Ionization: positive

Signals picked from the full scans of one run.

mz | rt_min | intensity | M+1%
242.983 | 0.65 | 4.0e3 | -
393.984 | 0.65 | 3.8e3 | -
124.991 | 0.65 | 3.7e3 | -
294.100 | 0.65 | 2.0e4 | 13
407.030 | 0.65 | 1.7e4 | 23
424.009 | 0.65 | 1.4e4 | 32
520.980 | 0.65 | 1.3e4 | -
312.110 | 0.65 | 1.2e4 | -
258.110 | 0.65 | 1.1e4 | -
558.926 | 0.65 | 9.3e3 | 15
140.995 | 0.65 | 7.9e3 | -
438.978 | 0.65 | 7.4e3 | -
333.012 | 0.65 | 7.1e3 | -
615.034 | 0.65 | 4.7e3 | -
542.953 | 0.65 | 4.4e3 | -
405.208 | 0.66 | 2.5e4 | 17
404.993 | 0.66 | 9.7e3 | -
276.089 | 0.66 | 6.5e3 | -
156.076 | 0.66 | 6.4e3 | -
404.998 | 0.66 | 9.9e3 | -
301.084 | 0.66 | 4.6e3 | 26
360.023 | 0.67 | 2.6e4 | -
367.036 | 0.67 | 7.8e3 | 22
192.011 | 0.67 | 6.7e3 | -
420.960 | 0.67 | 6.1e3 | -
343.699 | 0.67 | 5.0e3 | 37
457.998 | 0.67 | 4.7e3 | -
378.037 | 0.67 | 4.3e3 | -
420.964 | 0.67 | 5.6e3 | -
344.043 | 0.67 | 5.5e3 | -
343.704 | 0.67 | 5.3e3 | 35
306.997 | 0.67 | 5.0e3 | -
378.032 | 0.67 | 5.0e3 | -
375.993 | 0.67 | 4.3e3 | -
365.000 | 0.67 | 4.0e3 | -
397.972 | 0.67 | 4.0e3 | -
512.057 | 0.68 | 6.5e3 | 23
572.993 | 0.68 | 5.1e3 | -
489.066 | 0.68 | 4.3e3 | -
153.330 | 0.68 | 2.1e4 | -
172.014 | 0.68 | 1.8e4 | 15
361.030 | 0.68 | 1.2e4 | -
181.021 | 0.68 | 1.1e4 | 14
293.019 | 0.68 | 9.1e3 | -
510.007 | 0.68 | 8.8e3 | 23
278.020 | 0.68 | 7.8e3 | -
585.201 | 0.68 | 7.6e3 | 27
125.516 | 0.68 | 7.5e3 | -
358.994 | 0.68 | 6.2e3 | -
262.044 | 0.68 | 5.6e3 | -
327.046 | 0.68 | 5.3e3 | -
252.968 | 0.68 | 5.3e3 | -
336.002 | 0.68 | 3.7e3 | -
343.022 | 0.69 | 3.1e4 | -
320.030 | 0.69 | 2.7e4 | -
288.962 | 0.69 | 1.3e4 | -
250.025 | 0.69 | 1.3e4 | -
366.034 | 0.69 | 1.2e4 | -
255.003 | 0.69 | 9.3e3 | -
84.044 | 0.69 | 7.8e3 | -
472.062 | 0.69 | 7.8e3 | -
167.996 | 0.69 | 7.7e3 | -
297.040 | 0.69 | 7.2e3 | -
338.043 | 0.69 | 7.2e3 | -
135.029 | 0.69 | 6.8e3 | -
449.070 | 0.69 | 6.0e3 | 34
257.059 | 0.69 | 5.9e3 | -
418.000 | 0.69 | 5.4e3 | -
237.995 | 0.69 | 5.1e3 | -
270.027 | 0.69 | 5.1e3 | -
550.003 | 0.69 | 5.0e3 | -
252.965 | 0.69 | 4.8e3 | -
262.040 | 0.69 | 4.7e3 | -
350.062 | 0.69 | 4.5e3 | -
455.952 | 0.69 | 4.2e3 | 20
140.000 | 0.69 | 4.0e3 | -
345.051 | 0.69 | 3.9e3 | -
232.013 | 0.70 | 1.7e4 | -
221.014 | 0.70 | 9.5e3 | 19
273.041 | 0.70 | 8.7e3 | -
116.510 | 0.70 | 5.9e3 | -
241.153 | 0.70 | 5.7e3 | -
209.021 | 0.70 | 5.4e3 | -
269.529 | 0.70 | 5.3e3 | -
198.023 | 0.70 | 5.1e3 | -
487.018 | 0.70 | 3.8e3 | -
121.990 | 0.70 | 3.8e3 | -
239.050 | 0.70 | 3.6e3 | -
273.038 | 0.70 | 8.6e3 | -
241.156 | 0.70 | 6.1e3 | -
296.028 | 0.70 | 5.4e3 | -
335.131 | 0.71 | 4.4e3 | -
200.022 | 0.73 | 4.0e3 | -
174.992 | 0.73 | 9.8e3 | -
297.058 | 0.73 | 5.8e3 | -
112.978 | 0.73 | 4.0e3 | -
248.149 | 0.74 | 3.0e4 | 12
259.104 | 0.74 | 4.0e3 | -
182.011 | 0.74 | 3.6e3 | -
139.017 | 0.74 | 4.9e3 | -
281.086 | 0.75 | 1.8e4 | -
140.995 | 0.75 | 9.4e3 | -
165.046 | 0.75 | 5.1e3 | 18
160.986 | 0.76 | 8.2e3 | -
255.942 | 0.76 | 4.1e3 | -
187.055 | 0.77 | 4.0e3 | -
236.070 | 0.77 | 1.8e4 | -
128.950 | 0.77 | 1.7e4 | -
218.151 | 0.77 | 5.7e3 | -
185.022 | 0.77 | 4.0e3 | -
273.955 | 0.78 | 5.3e3 | -
203.034 | 0.78 | 5.3e3 | -
188.035 | 0.79 | 1.1e4 | -
214.917 | 0.79 | 1.3e4 | -
298.040 | 0.79 | 6.1e3 | -
118.122 | 0.79 | 5.2e3 | -
151.034 | 0.79 | 3.8e3 | -
218.977 | 0.80 | 4.5e3 | -
113.034 | 0.81 | 2.2e4 | -
346.018 | 0.81 | 6.2e3 | -
210.019 | 0.81 | 5.1e3 | -
79.018 | 0.81 | 5.0e3 | -
162.528 | 0.82 | 1.2e4 | -
313.052 | 0.82 | 1.0e4 | 23
380.995 | 0.82 | 5.6e3 | -
181.025 | 0.82 | 5.4e3 | -
264.048 | 0.82 | 4.0e3 | -
171.534 | 0.82 | 1.3e4 | 14
347.038 | 0.82 | 5.0e3 | -
196.985 | 0.82 | 4.8e3 | -
203.006 | 0.83 | 1.2e4 | -
497.183 | 0.83 | 1.1e4 | 19
192.008 | 0.83 | 5.5e3 | -
330.035 | 0.83 | 6.5e3 | 23
269.160 | 0.83 | 6.1e3 | -
203.150 | 0.84 | 6.4e3 | -
152.056 | 0.84 | 2.7e4 | -
213.123 | 0.84 | 5.8e3 | -
283.024 | 0.85 | 1.5e4 | -
562.067 | 0.85 | 5.7e3 | -
280.092 | 0.85 | 5.5e3 | -
448.120 | 0.85 | 4.7e3 | 35
464.097 | 0.85 | 2.3e4 | 18
683.118 | 0.85 | 6.5e3 | 29
582.176 | 0.85 | 5.5e3 | -
364.063 | 0.85 | 4.9e3 | -
645.169 | 0.85 | 4.7e3 | 31
485.053 | 0.85 | 4.2e3 | -
226.046 | 0.85 | 4.0e3 | -
510.104 | 0.85 | 3.9e3 | -
118.064 | 0.86 | 2.9e4 | -
317.998 | 0.86 | 1.5e4 | 14
250.054 | 0.86 | 8.8e3 | -
117.056 | 0.86 | 8.1e3 | -
499.071 | 0.86 | 7.0e3 | 21
620.124 | 0.86 | 6.0e3 | 21
582.171 | 0.86 | 5.0e3 | -
282.006 | 0.86 | 3.9e3 | -
121.064 | 0.86 | 2.5e4 | 9
423.147 | 0.86 | 1.1e4 | 17
109.064 | 0.86 | 7.8e3 | -
77.038 | 0.86 | 6.5e3 | -
349.988 | 0.86 | 5.4e3 | -
107.048 | 0.86 | 5.3e3 | -
459.056 | 0.87 | 1.2e4 | 18
103.053 | 0.87 | 8.6e3 | -
220.026 | 0.87 | 7.6e3 | -
326.122 | 0.87 | 6.9e3 | -
344.132 | 0.87 | 3.9e3 | -
376.128 | 0.87 | 3.6e3 | -
434.004 | 0.88 | 5.8e3 | -
494.030 | 0.88 | 4.2e3 | -
380.081 | 0.88 | 3.7e3 | -
327.031 | 0.88 | 1.1e4 | -
230.184 | 0.88 | 5.9e3 | -
196.977 | 0.88 | 5.0e3 | -
248.149 | 0.89 | 1.5e4 | 11
274.022 | 0.89 | 1.4e4 | -
256.010 | 0.89 | 1.3e4 | 9
232.996 | 0.89 | 5.7e3 | -
170.012 | 0.89 | 4.8e3 | -
298.937 | 0.89 | 3.8e3 | -
245.013 | 0.89 | 3.8e3 | -
214.987 | 0.89 | 2.0e4 | -
391.018 | 0.89 | 1.8e4 | 13
238.001 | 0.89 | 9.3e3 | -
199.021 | 0.89 | 7.5e3 | -
428.963 | 0.89 | 7.0e3 | -
128.509 | 0.89 | 6.4e3 | -
260.991 | 0.89 | 5.3e3 | -
351.122 | 0.90 | 8.7e3 | 17
187.007 | 0.90 | 4.5e3 | 19
312.959 | 0.90 | 4.2e3 | -
346.081 | 0.91 | 1.6e4 | -
432.239 | 0.91 | 1.2e4 | -
344.057 | 0.91 | 5.8e3 | -
301.144 | 0.92 | 1.2e4 | -
347.150 | 0.92 | 1.1e4 | 21
319.153 | 0.92 | 8.9e3 | 14
322.076 | 0.92 | 7.3e3 | -
399.110 | 0.92 | 6.6e3 | -
470.186 | 0.92 | 4.7e3 | 22
364.140 | 0.92 | 4.6e3 | -
268.020 | 0.92 | 4.1e3 | -
360.029 | 0.93 | 4.4e3 | -
236.995 | 0.94 | 4.4e3 | -
215.092 | 0.96 | 7.3e3 | -
273.955 | 0.96 | 7.3e3 | -
298.044 | 0.96 | 6.2e3 | 14
203.033 | 0.96 | 5.5e3 | -
255.945 | 0.96 | 5.3e3 | -
257.975 | 0.96 | 3.7e3 | -
233.112 | 0.96 | 1.3e4 | -
159.149 | 0.96 | 7.1e3 | -
176.035 | 0.97 | 4.5e3 | -
154.082 | 0.99 | 4.4e3 | -
399.113 | 0.99 | 2.9e4 | 12
454.216 | 0.99 | 1.5e4 | 23
234.065 | 0.99 | 1.3e4 | -
200.076 | 0.99 | 1.2e4 | 24
416.260 | 0.99 | 1.1e4 | 32
233.043 | 0.99 | 1.1e4 | -
488.196 | 0.99 | 1.0e4 | 18
331.170 | 0.99 | 9.2e3 | 31
301.648 | 0.99 | 7.7e3 | -
385.664 | 0.99 | 7.7e3 | -
516.189 | 0.99 | 7.3e3 | 27
323.126 | 0.99 | 6.6e3 | -
421.096 | 0.99 | 6.4e3 | -
568.152 | 0.99 | 6.3e3 | -
286.026 | 0.99 | 5.4e3 | -
403.104 | 0.99 | 5.3e3 | -
342.169 | 0.99 | 5.3e3 | 20
470.687 | 0.99 | 5.3e3 | 16
341.136 | 0.99 | 5.0e3 | -
451.211 | 0.99 | 5.0e3 | 41
303.176 | 0.99 | 4.9e3 | 25
318.015 | 0.99 | 4.8e3 | -
383.134 | 0.99 | 4.8e3 | 24
601.276 | 0.99 | 4.4e3 | -
377.674 | 0.99 | 4.4e3 | 46
607.287 | 0.99 | 4.3e3 | -
285.165 | 0.99 | 4.2e3 | -
369.125 | 0.99 | 3.8e3 | -
585.301 | 0.99 | 3.7e3 | 42
364.138 | 1.00 | 1.5e4 | 12
462.199 | 1.00 | 9.6e3 | 55
268.020 | 1.00 | 8.8e3 | -
623.263 | 1.00 | 7.7e3 | 26
385.097 | 1.00 | 7.1e3 | -
217.056 | 1.00 | 7.0e3 | -
232.026 | 1.00 | 6.6e3 | -
329.122 | 1.00 | 5.0e3 | 36
293.156 | 1.00 | 4.9e3 | 35
601.285 | 1.00 | 4.1e3 | -
500.210 | 1.00 | 3.7e3 | 36
176.065 | 1.00 | 3.6e3 | -
360.181 | 1.00 | 7.5e3 | 21
302.152 | 1.00 | 6.9e3 | -
320.120 | 1.00 | 5.3e3 | 30
590.130 | 1.00 | 4.1e3 | 28
251.055 | 1.00 | 3.7e3 | -
300.005 | 1.01 | 8.8e3 | -
318.018 | 1.01 | 4.2e3 | -
88.952 | 1.02 | 2.5e4 | -
198.941 | 1.02 | 1.7e4 | 14
77.038 | 1.02 | 1.5e4 | -
231.908 | 1.02 | 8.3e3 | -
91.053 | 1.02 | 8.0e3 | -
275.090 | 1.03 | 7.9e3 | -
218.977 | 1.06 | 3.7e3 | -
127.049 | 1.09 | 1.9e4 | -
211.002 | 1.09 | 7.4e3 | -
189.006 | 1.11 | 4.0e3 | -
218.974 | 1.11 | 4.0e3 | -
218.977 | 1.14 | 4.2e3 | -
335.130 | 1.15 | 9.1e3 | 14
251.061 | 1.16 | 4.2e3 | -
311.123 | 1.16 | 3.9e3 | 21
294.154 | 1.17 | 1.6e4 | 15
255.942 | 1.17 | 7.1e3 | -
258.133 | 1.17 | 6.1e3 | -
230.138 | 1.18 | 3.9e3 | -
280.092 | 1.20 | 4.8e3 | -
231.904 | 1.20 | 4.7e3 | -
218.977 | 1.22 | 4.8e3 | -
126.989 | 1.22 | 4.4e3 | -
255.942 | 1.23 | 7.1e3 | -
185.022 | 1.23 | 5.4e3 | -
255.945 | 1.25 | 7.6e3 | -
268.103 | 1.25 | 6.4e3 | -
136.062 | 1.25 | 3.7e3 | -
141.958 | 1.26 | 2.9e4 | -
239.966 | 1.26 | 4.2e3 | -
218.974 | 1.26 | 4.7e3 | -
236.995 | 1.26 | 4.1e3 | -
257.975 | 1.28 | 6.3e3 | -
182.984 | 1.28 | 3.9e3 | -
218.142 | 1.30 | 2.1e4 | -
246.132 | 1.30 | 5.7e3 | -
272.933 | 1.30 | 5.2e3 | -
145.003 | 1.30 | 3.8e3 | -
158.961 | 1.34 | 7.0e3 | -
250.074 | 1.34 | 3.8e3 | -
255.942 | 1.35 | 7.7e3 | -
185.022 | 1.35 | 6.0e3 | -
231.907 | 1.35 | 5.0e3 | -
112.006 | 1.35 | 4.6e3 | -
218.974 | 1.35 | 4.4e3 | -
236.999 | 1.36 | 4.4e3 | -
218.151 | 1.38 | 1.1e4 | -
185.113 | 1.38 | 5.6e3 | -
139.986 | 1.38 | 5.1e3 | -
255.942 | 1.38 | 8.0e3 | -
316.052 | 1.38 | 7.2e3 | -
236.995 | 1.38 | 4.1e3 | -
218.974 | 1.39 | 4.4e3 | -
273.951 | 1.41 | 1.2e4 | -
231.904 | 1.41 | 5.0e3 | -
130.015 | 1.42 | 3.7e3 | -
274.965 | 1.42 | 3.6e3 | -
195.961 | 1.45 | 5.0e3 | -
229.152 | 1.46 | 4.5e3 | -
322.054 | 1.47 | 4.8e3 | -
306.079 | 1.48 | 1.2e4 | -
159.027 | 1.48 | 1.2e4 | -
371.046 | 1.48 | 4.8e3 | -
111.009 | 1.48 | 4.6e3 | -
119.034 | 1.48 | 3.9e3 | -
559.150 | 1.49 | 2.3e4 | 23
353.040 | 1.49 | 1.2e4 | 16
220.999 | 1.49 | 8.4e3 | -
371.051 | 1.49 | 4.7e3 | 24
236.999 | 1.50 | 4.2e3 | -
88.952 | 1.52 | 2.4e4 | -
141.000 | 1.52 | 2.4e4 | -
77.038 | 1.52 | 1.5e4 | -
198.939 | 1.52 | 1.5e4 | -
188.920 | 1.52 | 1.4e4 | -
100.112 | 1.52 | 1.2e4 | -
318.879 | 1.52 | 1.2e4 | -
88.021 | 1.52 | 9.9e3 | -
231.907 | 1.52 | 9.6e3 | -
151.034 | 1.52 | 9.3e3 | -
350.834 | 1.52 | 8.7e3 | -
368.845 | 1.52 | 6.8e3 | -
280.093 | 1.52 | 6.4e3 | -
199.187 | 1.52 | 4.6e3 | -
302.078 | 1.52 | 3.8e3 | -
255.945 | 1.53 | 8.1e3 | -
130.966 | 1.54 | 1.4e4 | -
236.995 | 1.54 | 4.2e3 | -
185.114 | 1.56 | 5.6e3 | -
236.070 | 1.56 | 3.1e4 | -
158.961 | 1.57 | 7.3e3 | -
220.026 | 1.57 | 5.7e3 | -
255.942 | 1.59 | 7.5e3 | -
195.963 | 1.59 | 5.3e3 | -
255.010 | 1.59 | 3.7e3 | -
110.008 | 1.61 | 3.0e4 | -
255.945 | 1.61 | 7.4e3 | -
130.016 | 1.62 | 4.2e3 | -
176.554 | 1.64 | 4.3e3 | -
139.016 | 1.64 | 5.9e3 | -
218.977 | 1.64 | 4.7e3 | -
272.933 | 1.65 | 5.1e3 | -
173.078 | 1.67 | 1.6e4 | -
165.046 | 1.67 | 6.7e3 | -
159.968 | 1.69 | 1.0e4 | -
187.055 | 1.70 | 6.4e3 | -
289.927 | 1.70 | 3.9e3 | -
290.944 | 1.71 | 8.8e3 | -
220.023 | 1.71 | 7.7e3 | -
218.151 | 1.72 | 1.2e4 | -
118.122 | 1.72 | 9.9e3 | -
257.979 | 1.73 | 7.1e3 | -
162.007 | 1.73 | 4.5e3 | -
273.955 | 1.74 | 1.4e4 | -
128.019 | 1.75 | 2.3e4 | -
185.559 | 1.75 | 4.0e3 | -
203.034 | 1.75 | 1.0e4 | -
274.965 | 1.75 | 3.6e3 | -
79.018 | 1.77 | 8.2e3 | -
262.166 | 1.77 | 4.1e3 | -
275.073 | 1.77 | 2.5e4 | 12
291.049 | 1.77 | 1.8e4 | 16
160.986 | 1.77 | 1.5e4 | -
293.074 | 1.77 | 1.2e4 | -
375.114 | 1.77 | 9.5e3 | 15
231.907 | 1.77 | 5.7e3 | -
137.045 | 1.78 | 2.9e4 | -
188.065 | 1.78 | 1.4e4 | -
134.117 | 1.78 | 1.3e4 | 8
159.027 | 1.78 | 1.0e4 | -
185.023 | 1.78 | 7.1e3 | -
218.974 | 1.79 | 4.5e3 | -
236.999 | 1.80 | 4.4e3 | -
328.147 | 1.80 | 4.2e3 | -
255.945 | 1.81 | 8.6e3 | -
328.152 | 1.81 | 3.7e3 | 29
